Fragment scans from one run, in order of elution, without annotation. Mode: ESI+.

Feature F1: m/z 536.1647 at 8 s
	299.0619(1000)
	167.0556(305)
	415.0362(215)
	359.0305(139)
	149.0451(116)
	281.0508(116)
	239.0958(100)
	344.9769(89)
	333.7883(84)
	82.9271(79)
	270.8548(77)
	503.1087(67)
	223.0644(56)
	73.0477(52)
	421.5029(51)
	270.8265(44)
	342.3438(43)
	58.0275(34)

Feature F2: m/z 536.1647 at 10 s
	299.0618(1000)
	167.0559(277)
	415.0379(212)
	344.9764(141)
	359.0286(123)
	281.0523(116)
	239.0951(103)
	149.0447(99)
	333.7963(92)
	503.1094(76)
	91.0578(61)
	82.9303(56)
	299.0957(55)
	457.0499(49)
	270.8303(47)
	259.9949(45)
	333.7609(42)
	82.8724(39)

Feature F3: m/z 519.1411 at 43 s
	299.0616(1000)
	167.0555(385)
	344.9767(214)
	415.0368(158)
	91.0579(149)
	149.0448(119)
	239.0947(104)
	281.0507(100)
	359.0275(95)
	73.0476(52)
	223.0635(48)
	333.9657(36)
	421.7742(30)
	271.0034(28)
	225.0430(26)
	334.0033(24)

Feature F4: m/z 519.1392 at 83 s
	299.0617(1000)
	167.0555(367)
	344.9765(197)
	91.0579(128)
	415.0362(128)
	149.0451(111)
	281.0507(104)
	239.0952(103)
	359.0279(96)
	223.0637(50)
	73.0476(46)
	225.0420(31)
	333.9613(31)
	283.0301(29)

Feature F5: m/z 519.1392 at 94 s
	299.0616(1000)
	167.0555(399)
	344.9763(180)
	91.0579(146)
	415.0367(143)
	359.0278(122)
	149.0448(112)
	281.0506(103)
	239.0952(79)
	223.0635(48)
	73.0475(46)
	333.9131(40)
	225.0430(38)

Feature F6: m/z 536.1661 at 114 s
	299.0619(1000)
	167.0555(276)
	415.0369(219)
	359.0283(112)
	281.0507(109)
	344.9770(97)
	239.0957(94)
	91.0581(81)
	149.0450(80)
	503.1082(64)
	73.0476(53)
	223.0636(52)
	225.0432(28)

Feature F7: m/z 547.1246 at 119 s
	319.0392(1000)
	337.0497(664)
	301.0287(459)
	355.0603(320)
	373.0710(131)
	199.0183(129)
	309.0551(115)
	227.0132(102)
	291.0445(86)
	245.0232(55)
	307.0392(53)
	273.0335(49)
	275.0495(47)
	391.0811(45)
	293.0598(35)
	217.0288(29)

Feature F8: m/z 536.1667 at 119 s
	299.0617(1000)
	415.0364(250)
	167.0554(242)
	359.0294(117)
	281.0500(107)
	149.0449(96)
	344.9749(94)
	239.0948(88)
	91.0578(70)
	223.0643(47)
	503.1066(45)
	153.0180(25)
	182.0811(25)
	362.0732(23)
	73.0477(23)
	519.9946(22)

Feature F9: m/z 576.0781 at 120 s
	287.9926(1000)
	269.9825(343)
	227.9719(143)
	306.0045(86)
	285.9917(82)
	340.0257(81)
	366.0085(75)
	251.9711(66)
	55.9353(62)
	338.0069(58)
	162.9696(55)
	183.9821(54)
	402.0287(53)
	65.9188(52)

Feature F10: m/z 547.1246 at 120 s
	319.0392(1000)
	337.0497(697)
	301.0286(450)
	355.0603(348)
	309.0549(157)
	373.0701(148)
	199.0181(126)
	375.0502(109)
	227.0131(93)
	357.0388(90)
	291.0445(77)
	391.0828(58)
	307.0386(58)
	245.0236(56)
	275.0493(47)
	273.0347(44)
	293.0596(35)
	217.0285(29)
	325.0501(23)

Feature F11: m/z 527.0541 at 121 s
	327.0192(1000)
	357.0404(579)
	375.0515(450)
	371.0083(375)
	218.9764(338)
	309.0091(314)
	247.0081(300)
	281.0139(281)
	290.9986(280)
	220.9921(262)
	236.9868(257)
	352.9984(229)
	272.9878(159)
	254.9978(150)
	142.9819(144)
	299.0279(141)
	334.9880(127)
	244.9925(123)
	263.0028(122)
	256.9767(118)
	168.9614(110)
	527.0483(94)

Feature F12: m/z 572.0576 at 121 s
	379.9939(1000)
	398.0055(425)
	361.9821(411)
	182.0815(397)
	366.0155(345)
	384.0254(309)
	153.0183(265)
	373.9839(247)
	348.0067(160)
	402.0368(148)
	277.9618(131)
	333.8712(119)
	300.0049(110)
	245.9944(108)
	391.9961(101)
	227.9842(100)
	82.9345(99)
	295.9718(98)
	342.0157(97)
	197.9738(97)
	321.9887(97)
	281.9910(95)

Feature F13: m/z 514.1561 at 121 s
	182.0812(1000)
	165.0547(474)
	136.0758(273)
	220.1199(88)
	382.1719(52)
	202.1086(30)
	123.0442(21)

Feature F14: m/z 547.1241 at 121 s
	319.0392(1000)
	337.0497(663)
	301.0286(446)
	355.0603(364)
	309.0543(146)
	199.0181(133)
	373.0709(132)
	227.0126(94)
	291.0443(86)
	391.0815(52)
	245.0237(48)
	307.0398(48)
	275.0502(43)
	273.0346(41)
	293.0597(29)
	217.0283(28)

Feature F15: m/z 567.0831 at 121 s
	357.0084(1000)
	375.0191(848)
	338.9981(628)
	218.9766(464)
	393.0309(248)
	236.9866(201)
	313.0186(168)
	278.9976(147)
	295.0094(144)
	331.0284(141)
	121.0284(115)
	254.9969(106)
	260.9871(89)
	329.0136(68)
	311.0027(65)
	349.0404(58)
	320.9883(57)
	513.0481(43)
	411.0390(43)
	301.0187(38)
	345.0102(36)
	192.9980(35)

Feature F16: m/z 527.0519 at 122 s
	327.0190(1000)
	371.0086(390)
	218.9769(378)
	281.0132(322)
	247.0080(288)
	290.9983(277)
	309.0081(258)
	236.9881(237)
	220.9919(223)
	352.9983(169)
	254.9970(158)
	272.9869(153)
	334.9874(146)
	142.9819(144)
	244.9919(134)
	168.9613(112)
	299.0230(103)
	238.9669(102)
	256.9774(87)
	105.0342(68)
	219.0121(67)
	263.0023(67)

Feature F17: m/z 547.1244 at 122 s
	319.0392(1000)
	337.0497(697)
	301.0288(469)
	355.0606(323)
	199.0182(136)
	373.0710(130)
	309.0540(126)
	227.0130(102)
	291.0441(101)
	275.0496(60)
	391.0818(51)
	245.0234(49)
	273.0341(49)
	307.0392(45)
	217.0288(36)
	293.0604(34)

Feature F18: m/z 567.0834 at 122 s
	357.0086(1000)
	375.0188(938)
	338.9979(744)
	218.9767(575)
	393.0293(244)
	236.9877(208)
	295.0080(168)
	313.0192(166)
	331.0282(148)
	278.9987(130)
	121.0285(121)
	254.9981(115)
	260.9865(114)
	311.0020(69)
	329.0132(68)
	349.0396(64)
	320.9868(60)
	411.0390(52)
	339.0382(49)
	345.0082(47)
	549.0703(46)
	531.0626(45)

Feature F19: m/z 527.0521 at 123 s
	327.0190(1000)
	371.0094(467)
	218.9772(431)
	247.0081(336)
	309.0078(307)
	236.9865(302)
	220.9918(286)
	290.9984(271)
	281.0135(262)
	142.9820(204)
	352.9983(191)
	272.9872(156)
	244.9923(146)
	254.9975(144)
	168.9613(134)
	334.9869(119)
	256.9767(108)
	263.0031(93)
	299.0242(79)
	375.0185(75)
	306.9944(73)
	105.0340(70)

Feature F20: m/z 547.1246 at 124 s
	319.0394(1000)
	337.0497(696)
	301.0287(437)
	355.0607(353)
	309.0558(139)
	227.0137(109)
	199.0182(106)
	373.0711(105)
	307.0393(67)
	291.0445(65)
	391.0805(50)
	273.0334(48)
	275.0503(48)
	217.0286(40)
	535.1576(31)
	181.0091(29)
	245.0215(29)
	253.2451(28)
	114.9627(25)
	168.0836(24)
	138.0413(22)

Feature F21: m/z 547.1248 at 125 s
	319.0393(1000)
	337.0493(659)
	301.0283(437)
	355.0607(393)
	373.0703(152)
	199.0180(149)
	309.0544(108)
	227.0133(101)
	291.0435(90)
	307.0399(70)
	275.0505(61)
	245.0235(55)
	325.0471(42)
	273.0328(39)
	217.0291(33)
	70.9582(24)
	57.9622(20)

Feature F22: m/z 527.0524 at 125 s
	327.0190(1000)
	309.0088(349)
	371.0081(335)
	281.0142(312)
	220.9919(297)
	218.9779(286)
	236.9881(237)
	247.0088(233)
	290.9965(228)
	142.9819(178)
	352.9980(167)
	272.9874(165)
	254.9981(165)
	263.0030(129)
	334.9891(118)
	244.9933(103)
	238.9669(98)
	299.0242(97)
	256.9761(86)
	306.9930(73)
	288.9466(53)
	450.0916(53)

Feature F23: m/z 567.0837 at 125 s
	357.0087(1000)
	375.0182(926)
	338.9978(573)
	218.9767(392)
	393.0300(228)
	333.8800(197)
	313.0187(151)
	121.0289(147)
	236.9872(136)
	295.0073(135)
	278.9973(135)
	254.9974(115)
	331.0286(112)
	320.9897(107)
	311.0020(88)
	356.9132(81)
	260.9887(78)
	519.1852(73)
	270.9084(67)
	242.8055(55)
	203.0099(53)
	184.0480(50)

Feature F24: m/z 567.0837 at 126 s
	357.0086(1000)
	375.0190(860)
	338.9977(555)
	218.9769(359)
	393.0309(192)
	236.9882(171)
	121.0286(143)
	313.0177(142)
	278.9979(133)
	260.9871(129)
	295.0073(113)
	254.9981(99)
	320.9857(84)
	331.0303(82)
	311.0037(69)
	531.0605(64)
	329.0171(57)
	349.0407(53)
	345.0111(52)
	352.1519(48)
	327.0003(44)
	297.0074(41)

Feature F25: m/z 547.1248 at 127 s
	319.0394(1000)
	337.0500(774)
	301.0292(489)
	355.0604(261)
	373.0706(172)
	309.0555(137)
	199.0185(120)
	245.0238(81)
	467.7324(69)
	291.0449(67)
	227.0127(63)
	178.1535(52)
	159.8784(45)

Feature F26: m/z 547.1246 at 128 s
	319.0393(1000)
	337.0492(709)
	301.0284(522)
	355.0593(340)
	373.0716(130)
	227.0136(109)
	309.0560(105)
	333.8763(97)
	291.0450(79)
	199.0187(70)
	337.0867(63)
	245.0232(63)
	391.0794(54)
	307.0435(49)
	333.9364(41)
	275.0497(40)
	246.2102(35)
	235.9557(33)
	88.9359(33)
	128.8474(32)
	88.9951(31)

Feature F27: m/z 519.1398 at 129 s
	299.0618(1000)
	167.0556(354)
	344.9755(182)
	415.0364(150)
	91.0579(140)
	281.0512(108)
	359.0273(106)
	239.0956(92)
	149.0448(87)
	333.8788(62)
	73.0476(60)
	223.0635(54)
	225.0430(46)
	333.8401(24)
	353.7214(24)

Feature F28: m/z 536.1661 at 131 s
	299.0617(1000)
	167.0554(309)
	415.0359(216)
	344.9765(113)
	281.0518(108)
	359.0277(106)
	239.0947(92)
	503.1078(77)
	149.0448(72)
	91.0579(67)
	223.0637(56)
	333.8608(53)
	73.0476(41)
	221.0845(32)
	225.0425(28)
	297.0804(21)

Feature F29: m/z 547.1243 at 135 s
	319.0394(1000)
	337.0498(618)
	301.0287(480)
	355.0596(320)
	199.0181(140)
	373.0717(135)
	309.0550(127)
	291.0431(88)
	227.0125(76)
	245.0236(62)
	275.0495(53)
	391.0829(52)
	307.0390(47)
	217.0290(44)
	333.8442(44)
	273.0334(39)
	293.0603(33)
	270.8932(20)

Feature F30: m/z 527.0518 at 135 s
	327.0190(1000)
	218.9767(422)
	371.0097(341)
	220.9927(322)
	247.0076(318)
	309.0087(305)
	236.9873(284)
	365.1054(284)
	281.0135(265)
	290.9973(244)
	142.9820(192)
	352.9981(185)
	254.9976(153)
	272.9865(145)
	168.9612(136)
	244.9925(127)
	334.9883(119)
	347.0939(95)
	219.0127(92)
	105.0339(92)
	299.0240(79)
	238.9666(76)

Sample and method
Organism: Rhus copallinum
Mass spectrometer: Orbitrap Fusion
Study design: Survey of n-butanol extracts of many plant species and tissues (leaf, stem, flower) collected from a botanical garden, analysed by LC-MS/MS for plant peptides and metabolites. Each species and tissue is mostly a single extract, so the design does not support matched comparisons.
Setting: botanical garden, adult live plants
Material: flower
Data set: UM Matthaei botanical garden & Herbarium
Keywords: Plant peptides
